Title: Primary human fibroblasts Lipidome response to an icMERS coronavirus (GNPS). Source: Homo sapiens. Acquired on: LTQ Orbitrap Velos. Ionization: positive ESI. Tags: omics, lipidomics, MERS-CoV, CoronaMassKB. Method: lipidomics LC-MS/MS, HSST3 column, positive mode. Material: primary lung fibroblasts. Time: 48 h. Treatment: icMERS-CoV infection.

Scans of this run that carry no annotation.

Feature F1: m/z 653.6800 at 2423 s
# m/z;norm. int.
255.243;0.065
283.316;0.038
326.368;0.495
327.378;1.000
328.378;0.480
621.712;0.053
635.519;0.051
636.485;0.046

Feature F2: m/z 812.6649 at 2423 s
# m/z;norm. int.
110.021;0.047
120.966;0.181
184.073;0.479
207.998;1.000
605.549;0.257
627.531;0.106

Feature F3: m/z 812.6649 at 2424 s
# m/z;norm. int.
183.987;0.081
207.960;0.255
326.327;0.495
375.273;0.033
431.307;0.195
487.323;1.000
605.684;0.240
627.641;0.586
714.760;0.108
725.654;0.256
753.699;0.076
794.691;0.082
795.614;0.053

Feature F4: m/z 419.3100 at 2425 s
# m/z;norm. int.
149.023;1.000

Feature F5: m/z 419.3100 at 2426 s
# m/z;norm. int.
71.057;0.044
85.087;0.116
127.079;0.416
148.999;0.275
275.170;1.000
293.168;0.178
401.399;0.089

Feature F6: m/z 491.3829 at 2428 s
# m/z;norm. int.
123.111;0.047
137.159;0.034
347.351;0.050
365.330;0.035
375.278;0.033
391.303;0.039
403.269;0.092
415.431;0.050
417.478;0.036
421.343;0.044
431.345;0.206
432.514;0.032
433.440;0.149
434.518;0.155
435.359;0.154
455.535;0.083
459.490;0.055
472.824;0.060
473.537;1.000
474.510;0.177
483.020;0.065

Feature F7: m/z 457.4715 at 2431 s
# m/z;norm. int.
191.142;0.048
219.077;0.055
229.175;0.111
247.146;0.056
255.053;0.049
271.246;0.083
296.358;0.093
313.122;0.059
325.219;0.077
327.336;0.053
353.362;0.058
356.418;0.051
357.370;0.102
373.189;0.085
393.444;0.067
397.277;0.145
399.347;0.141
400.326;0.052
401.265;1.000
402.299;0.079
439.352;0.799
440.293;0.223

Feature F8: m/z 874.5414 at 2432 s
# m/z;norm. int.
689.785;1.000
786.566;0.037
787.677;0.117
814.794;0.045
815.767;0.033
856.741;0.064
857.920;0.047

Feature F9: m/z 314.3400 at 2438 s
# m/z;norm. int.
296.341;1.000
297.110;0.062

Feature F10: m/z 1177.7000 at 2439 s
# m/z;norm. int.
724.559;0.034
884.607;0.132
885.609;0.428
886.611;1.000
1133.717;0.099
1159.702;0.031
1177.705;0.072

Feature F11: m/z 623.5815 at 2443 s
# m/z;norm. int.
203.204;0.040
267.255;0.031
269.263;0.064
286.153;0.861
287.053;0.045
337.283;1.000
339.283;0.412
341.253;0.030
343.269;0.032
391.421;0.033
547.545;0.335
563.539;0.050
565.547;0.044
567.294;0.110
591.542;0.030
605.588;0.153
606.636;0.068

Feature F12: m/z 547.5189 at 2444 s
# m/z;norm. int.
210.162;1.000
227.210;0.287
512.574;0.043
529.503;0.121
530.565;0.780
531.498;0.038

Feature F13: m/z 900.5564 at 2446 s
# m/z;norm. int.
114.988;0.052
125.000;0.074
156.961;0.052
184.073;1.000
219.172;0.177
220.177;0.076
232.890;0.055
260.841;0.051
261.026;0.050
307.048;0.046
403.670;0.054
481.958;0.051
484.565;0.047
492.803;0.060

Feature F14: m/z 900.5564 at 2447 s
# m/z;norm. int.
184.017;0.063
286.999;0.563
411.055;0.064
505.484;0.081
562.082;0.067
633.696;0.077
637.568;0.086
712.533;0.081
715.761;1.000
740.703;0.081
780.672;0.124
799.843;0.082
809.635;0.093
811.560;0.069
813.696;0.278
815.573;0.178
822.823;0.109
841.885;0.274
842.626;0.484
872.802;0.066
882.642;0.373
883.619;0.281

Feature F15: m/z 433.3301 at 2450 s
# m/z;norm. int.
85.101;0.496
99.102;0.154
127.089;0.746
141.111;0.792
149.003;0.083
167.015;0.035
275.134;1.000
289.194;0.680
293.159;0.573
307.220;0.377
320.983;0.201
322.995;0.119
363.398;0.032
375.335;0.040
415.438;0.219
416.315;0.052

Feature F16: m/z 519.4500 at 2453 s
# m/z;norm. int.
363.407;0.062
364.389;0.148
365.361;0.139
405.344;0.152
406.339;0.779
407.346;1.000
435.463;0.034
447.431;0.053
463.378;0.046
501.481;0.172
503.478;0.086
504.471;0.183

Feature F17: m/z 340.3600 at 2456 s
# m/z;norm. int.
97.131;0.146
109.074;0.120
111.013;0.089
210.999;0.084
242.201;0.103
250.267;0.104
254.274;0.085
256.311;0.103
267.324;0.282
268.208;0.917
280.249;0.141
284.269;0.466
287.793;0.086
294.236;0.115
296.305;0.357
298.281;0.119
304.305;0.119
305.364;0.294
311.372;0.329
312.237;0.088
322.242;0.998
323.279;1.000

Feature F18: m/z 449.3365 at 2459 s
# m/z;norm. int.
123.130;0.067
141.053;0.035
151.153;0.033
223.178;0.031
267.301;0.033
323.299;0.038
347.345;0.045
361.323;0.048
389.432;0.081
391.421;0.108
393.302;0.126
403.449;0.057
413.460;0.101
417.385;0.073
431.373;1.000
432.362;0.071
433.235;0.079

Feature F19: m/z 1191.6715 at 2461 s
# m/z;norm. int.
98.975;0.035
158.996;0.050
170.996;0.113
185.011;0.038
201.006;0.049
219.017;0.049
261.027;1.000
279.038;0.308
380.247;0.132
392.247;0.033
542.300;0.065
884.605;0.289
900.577;0.151
1147.689;0.050

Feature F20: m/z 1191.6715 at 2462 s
# m/z;norm. int.
542.420;0.168
780.562;0.057
884.736;0.189
900.704;1.000
901.341;0.047
1173.909;0.101

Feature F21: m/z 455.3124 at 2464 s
# m/z;norm. int.
175.025;0.284
216.219;0.073
217.181;0.166
245.288;0.083
287.275;0.092
315.166;0.402
329.250;0.287
348.888;0.073
353.430;0.072
367.310;0.101
371.407;0.091
395.368;0.211
397.460;0.147
399.365;0.222
408.767;0.103
411.458;0.108
413.449;0.310
419.509;0.104
423.493;0.089
425.485;0.090
437.443;1.000
438.426;0.307

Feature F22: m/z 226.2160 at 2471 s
# m/z;norm. int.
86.115;0.277
100.119;0.209
123.121;0.073
141.078;0.134
150.115;0.184
155.131;0.044
166.039;0.560
167.079;1.000
168.048;0.052
169.087;0.038
180.129;0.031
184.156;0.085
208.098;0.248
209.140;0.196

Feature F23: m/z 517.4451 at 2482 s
# m/z;norm. int.
363.374;0.206
405.395;1.000
406.034;0.059
445.461;0.056
502.498;0.139

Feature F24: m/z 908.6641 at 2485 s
# m/z;norm. int.
227.164;0.737
255.187;1.000
255.807;0.081
487.405;0.047
515.491;0.044
648.682;0.043
890.779;0.048
891.781;0.209

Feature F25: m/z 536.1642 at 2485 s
# m/z;norm. int.
104.107;0.094
147.065;0.033
149.045;0.557
167.055;0.153
184.073;0.049
221.084;0.112
223.063;0.100
225.043;0.057
239.095;0.067
281.051;0.643
299.061;1.000
326.965;0.061
341.017;0.085
344.976;0.252
359.028;0.162
415.036;0.393

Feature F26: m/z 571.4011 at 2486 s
# m/z;norm. int.
102.091;0.153
103.094;0.033
123.117;0.393
124.120;0.216
125.123;0.045
311.294;0.135
312.297;0.224
313.300;0.204
368.352;0.340
369.355;0.806
370.358;1.000
371.361;0.110
395.370;0.036
396.373;0.075

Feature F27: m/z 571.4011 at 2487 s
# m/z;norm. int.
311.384;0.040
312.337;0.034
330.362;0.048
368.355;0.318
369.339;0.803
370.341;1.000
371.304;0.169
452.439;0.033
513.447;0.078
515.423;0.037
552.658;0.073
553.515;0.260
554.533;0.102
563.021;0.130

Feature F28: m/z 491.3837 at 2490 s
# m/z;norm. int.
123.040;0.032
264.318;0.030
379.452;0.033
391.401;0.046
403.376;0.039
431.387;0.184
433.519;0.151
434.513;0.132
445.463;0.039
455.438;0.112
459.502;0.035
472.454;0.087
473.439;1.000
474.385;0.137
482.997;0.045

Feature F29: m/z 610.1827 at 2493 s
# m/z;norm. int.
149.045;0.196
167.055;0.056
221.084;0.299
225.042;0.031
239.094;0.175
266.999;0.047
281.050;0.146
285.009;0.351
299.061;0.254
344.976;0.059
355.069;1.000
400.984;0.130
415.035;0.099
418.994;0.079

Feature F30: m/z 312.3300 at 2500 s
# m/z;norm. int.
81.112;0.077
95.093;0.061
109.007;0.066
151.110;0.177
152.052;0.125
180.188;0.085
189.076;0.090
192.123;0.125
201.173;0.092
220.262;0.067
224.175;0.071
252.292;0.243
268.300;0.114
270.327;0.183
275.290;0.068
276.170;0.146
278.264;0.067
280.274;0.057
284.306;0.192
293.310;0.081
294.312;1.000
295.238;0.223

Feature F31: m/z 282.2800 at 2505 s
# m/z;norm. int.
83.100;0.065
95.087;0.095
109.108;0.073
111.073;0.058
123.031;0.035
125.155;0.049
135.127;0.048
149.136;0.040
163.149;0.051
169.206;0.032
170.160;0.031
212.171;0.080
240.197;0.052
247.301;0.396
254.291;0.125
264.246;0.859
265.246;1.000
266.068;0.031

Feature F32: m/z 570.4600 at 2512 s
# m/z;norm. int.
123.117;0.467
124.120;0.202
311.294;0.051
312.297;0.083
328.320;0.045
329.324;0.069
368.352;0.444
369.355;1.000
370.358;0.469
395.371;0.050
570.462;0.819

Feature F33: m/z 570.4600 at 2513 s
# m/z;norm. int.
312.327;0.035
329.351;0.037
368.432;0.441
369.384;1.000
370.373;0.255
451.505;0.035

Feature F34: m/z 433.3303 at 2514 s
# m/z;norm. int.
99.064;0.132
127.076;0.570
141.067;0.562
148.987;0.093
275.106;0.769
289.071;1.000
293.142;0.197
307.174;0.172
321.042;0.100
322.988;0.071
415.438;0.100
416.342;0.031

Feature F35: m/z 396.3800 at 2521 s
# m/z;norm. int.
111.067;0.060
129.086;0.099
268.317;0.455
326.394;0.043
336.418;0.033
338.399;0.235
364.416;0.054
368.448;0.068
378.423;1.000
379.374;0.167

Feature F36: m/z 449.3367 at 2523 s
# m/z;norm. int.
109.056;0.068
123.094;0.116
137.066;0.039
151.179;0.050
165.211;0.032
179.157;0.043
191.233;0.036
291.272;0.030
295.313;0.038
375.460;0.038
389.472;0.035
391.426;0.106
392.479;0.040
393.367;0.115
403.420;0.064
404.981;0.047
413.460;0.085
417.509;0.076
430.501;0.050
431.467;1.000
432.397;0.138
433.236;0.082

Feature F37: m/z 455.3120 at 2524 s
# m/z;norm. int.
155.175;0.079
174.963;0.836
211.104;0.089
217.188;0.078
245.154;0.107
267.227;0.138
315.125;1.000
329.242;0.181
367.246;0.082
371.256;0.077
381.323;0.124
395.204;0.256
397.330;0.162
399.373;0.238
409.384;0.161
411.480;0.076
419.388;0.141
422.414;0.157
423.395;0.132
436.425;0.363
437.488;0.997
446.816;0.077

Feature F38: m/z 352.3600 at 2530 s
# m/z;norm. int.
111.106;0.039
184.212;0.032
198.226;0.060
212.194;0.067
226.243;0.083
240.274;0.091
254.284;0.065
268.317;0.093
282.276;0.075
296.325;0.076
310.372;0.056
317.345;0.438
334.371;0.149
335.367;1.000
336.028;0.062

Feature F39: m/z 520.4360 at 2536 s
# m/z;norm. int.
264.257;0.110
282.105;0.040
334.944;0.050
371.227;0.039
419.154;0.035
433.357;0.049
443.058;0.043
460.489;0.066
461.389;0.052
462.479;0.135
463.537;0.047
464.480;0.067
474.199;0.046
478.486;0.058
484.513;0.056
485.568;0.104
488.520;0.079
492.673;0.038
502.451;1.000
503.386;0.956
504.190;0.063
512.077;0.100

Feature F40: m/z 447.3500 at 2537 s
# m/z;norm. int.
99.090;0.192
123.126;0.069
133.064;0.128
141.076;0.929
148.975;0.069
150.998;0.083
289.088;1.000
291.212;0.055
293.273;0.051
307.286;0.501
343.066;0.097
349.365;0.049
371.442;0.085
373.373;0.052
377.399;0.049
389.432;0.114
391.337;0.119
401.345;0.059
405.475;0.048
429.367;0.993
430.316;0.198
431.126;0.722

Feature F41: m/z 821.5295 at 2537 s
# m/z;norm. int.
145.131;0.052
151.891;0.057
153.917;0.053
184.073;0.895
185.076;0.117
210.840;0.056
227.198;0.089
288.351;0.056
293.226;0.111
311.236;0.234
339.289;1.000
350.874;0.054
366.315;0.057
385.273;0.304
436.099;0.054
439.400;0.052
483.250;0.109
554.423;0.055
585.940;0.057
664.717;0.055
713.506;0.053
810.275;0.067

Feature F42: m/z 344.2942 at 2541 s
# m/z;norm. int.
200.152;0.031
254.297;0.487
256.194;0.031
260.019;0.031
281.211;0.032
283.225;0.052
285.896;0.042
299.318;0.048
302.307;0.047
309.258;0.076
326.246;0.363
327.199;1.000
329.256;0.040
330.356;0.034

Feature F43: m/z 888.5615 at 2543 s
# m/z;norm. int.
227.190;0.429
255.301;0.586
309.190;0.580
455.493;0.512
509.460;0.282
546.234;0.208
604.277;0.349
622.600;0.337
672.501;0.223
703.784;0.916
801.651;0.874
803.591;0.220
811.697;0.248
814.551;0.718
827.572;0.225
828.645;0.536
829.602;0.912
845.651;0.222
853.844;0.312
856.815;0.593
870.627;1.000
871.654;0.242

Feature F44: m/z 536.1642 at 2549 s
# m/z;norm. int.
104.107;0.040
149.045;0.512
167.055;0.147
221.084;0.103
223.063;0.099
225.042;0.038
239.094;0.067
281.051;0.621
299.061;1.000
326.965;0.047
341.017;0.081
344.976;0.214
359.028;0.148
415.036;0.450

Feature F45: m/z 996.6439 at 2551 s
# m/z;norm. int.
227.269;0.222
255.265;0.155
358.775;0.245
492.047;0.145
492.753;0.222
510.862;0.154
688.422;0.147
759.302;0.185
808.839;0.226
816.829;0.165
834.760;0.172
842.723;0.260
909.554;0.568
911.943;0.199
937.790;0.169
939.365;0.198
940.607;0.138
952.878;0.171
960.659;0.179
968.616;0.130
978.897;1.000
988.613;0.241

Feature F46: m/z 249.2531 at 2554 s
# m/z;norm. int.
118.077;0.292
132.102;1.000
231.180;0.100

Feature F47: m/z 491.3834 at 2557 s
# m/z;norm. int.
123.051;0.036
391.348;0.044
415.467;0.031
431.480;0.201
433.436;0.115
435.400;0.045
445.493;0.047
449.351;0.031
455.719;0.071
463.532;0.048
472.820;0.088
473.509;1.000
474.452;0.097
483.104;0.071

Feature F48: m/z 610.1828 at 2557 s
# m/z;norm. int.
149.045;0.158
167.055;0.051
221.084;0.254
227.200;0.135
239.095;0.163
255.231;0.063
266.998;0.041
281.051;0.119
283.263;0.123
285.009;0.281
299.061;0.219
344.976;0.043
355.069;1.000
400.984;0.117
415.036;0.101
418.995;0.079

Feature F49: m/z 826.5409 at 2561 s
# m/z;norm. int.
183.998;0.299
570.513;0.054
627.771;0.068
641.641;0.357
699.031;0.062
714.321;0.112
716.079;0.073
725.712;0.088
726.637;0.048
728.770;0.048
735.010;0.049
739.617;0.246
740.745;0.074
741.773;0.159
764.518;0.049
767.590;0.345
768.653;0.131
770.712;0.061
783.262;0.061
792.651;0.062
808.638;1.000
809.503;0.088

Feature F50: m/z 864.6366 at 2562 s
# m/z;norm. int.
227.180;0.706
255.233;1.000
463.285;0.189
487.420;0.041
509.297;0.520
515.527;0.048
805.662;0.047
846.556;0.078
847.727;0.279

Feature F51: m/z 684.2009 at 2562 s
# m/z;norm. int.
149.045;0.309
167.055;0.088
184.073;0.084
221.084;0.341
223.063;0.068
225.042;0.319
239.094;0.191
281.051;0.102
285.009;0.227
299.061;0.166
314.341;0.042
341.017;0.501
355.069;0.497
359.028;1.000
370.404;0.061
400.984;0.109
418.994;0.065
429.088;0.246
475.003;0.043
552.607;0.066

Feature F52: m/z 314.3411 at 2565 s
# m/z;norm. int.
296.318;1.000
297.215;0.032

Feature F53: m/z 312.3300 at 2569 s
# m/z;norm. int.
95.098;0.041
109.132;0.093
128.109;0.052
152.145;0.094
183.152;0.034
188.139;0.049
201.083;0.048
206.263;0.091
232.079;0.072
236.142;0.046
240.129;0.036
253.226;0.042
254.185;0.031
256.177;0.150
266.050;0.230
267.316;0.139
270.131;0.161
275.808;0.049
278.174;0.046
286.209;0.037
294.310;1.000
295.195;0.350

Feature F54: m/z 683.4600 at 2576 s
# m/z;norm. int.
314.385;0.246
341.120;0.200
370.433;0.746
429.158;0.488
435.301;0.144
502.566;0.188
552.681;0.586
557.477;0.144
558.585;0.139
559.602;0.159
563.724;0.548
585.636;0.228
595.522;0.159
623.568;0.407
624.483;0.437
625.527;0.186
627.534;0.182
639.463;0.193
664.647;0.329
665.673;1.000
666.563;0.236
674.201;0.154

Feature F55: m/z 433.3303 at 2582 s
# m/z;norm. int.
85.077;0.309
99.137;0.177
127.069;0.601
141.064;0.629
148.976;0.181
177.057;0.034
195.056;0.115
275.080;1.000
289.145;0.946
293.131;0.196
307.163;0.229
316.390;0.038
320.873;0.151
322.915;0.090
375.396;0.047
415.409;0.198
416.323;0.041

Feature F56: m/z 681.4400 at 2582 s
# m/z;norm. int.
101.963;0.034
106.898;0.035
146.981;0.047
164.006;0.032
184.073;1.000
185.076;0.092
227.202;0.073
363.172;0.142
374.202;0.035
383.365;0.034
537.682;0.035
556.469;0.521
557.472;0.354
626.561;0.034
669.907;0.031

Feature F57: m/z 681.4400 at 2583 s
# m/z;norm. int.
184.056;0.262
419.255;0.192
438.241;0.110
549.665;0.090
551.515;0.104
556.600;1.000
557.532;0.833
569.533;0.133
583.598;0.229
587.527;0.100
607.533;0.088
621.683;0.112
622.577;0.119
623.708;0.270
625.332;0.280
635.697;0.143
636.555;0.134
645.598;0.127
646.506;0.133
662.713;0.349
663.567;0.722
664.530;0.285

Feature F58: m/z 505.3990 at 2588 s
# m/z;norm. int.
281.020;0.052
282.057;0.037
283.072;0.059
349.300;0.038
377.464;0.036
407.312;0.139
417.363;0.105
445.470;0.118
447.501;0.088
449.412;0.049
460.744;0.060
469.490;0.128
473.653;0.091
475.501;0.043
487.451;1.000
488.350;0.187
497.079;0.115

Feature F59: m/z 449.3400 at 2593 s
# m/z;norm. int.
109.038;0.068
123.107;0.093
136.996;0.043
141.175;0.054
151.153;0.059
165.156;0.041
193.242;0.038
290.280;0.031
308.249;0.042
309.231;0.062
389.356;0.060
393.335;0.049
417.431;0.033
430.491;0.050
431.454;1.000
432.400;0.097
433.249;0.043

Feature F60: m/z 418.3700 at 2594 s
# m/z;norm. int.
121.008;0.067
123.053;0.057
138.141;0.082
149.064;0.225
234.213;0.056
308.384;0.234
341.293;0.187
355.337;0.068
358.285;0.073
360.391;0.169
362.307;0.077
376.316;0.074
383.163;0.195
390.655;0.087
400.312;0.899
401.273;1.000
402.438;0.196
403.457;0.150

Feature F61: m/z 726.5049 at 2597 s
# m/z;norm. int.
184.042;1.000
627.719;0.097
628.656;0.181
666.512;0.134
667.529;0.119
668.640;0.035
708.580;0.057
709.611;0.051

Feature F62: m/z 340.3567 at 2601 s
# m/z;norm. int.
73.979;0.034
97.066;0.046
123.129;0.035
199.240;0.038
242.233;0.064
248.283;0.047
266.321;0.093
267.197;0.039
280.261;0.090
282.268;0.050
283.309;1.000
298.308;0.049
322.298;0.529
323.353;0.247
324.789;0.048

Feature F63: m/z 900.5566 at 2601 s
# m/z;norm. int.
106.883;0.041
117.950;0.041
146.005;0.035
176.822;0.039
182.862;0.043
184.073;1.000
208.962;0.036
281.247;0.128
309.278;0.118
327.175;0.038
331.141;0.049
373.726;0.039
505.348;0.040
506.466;0.036
538.965;0.045
565.567;0.034
813.487;0.067
829.198;0.038
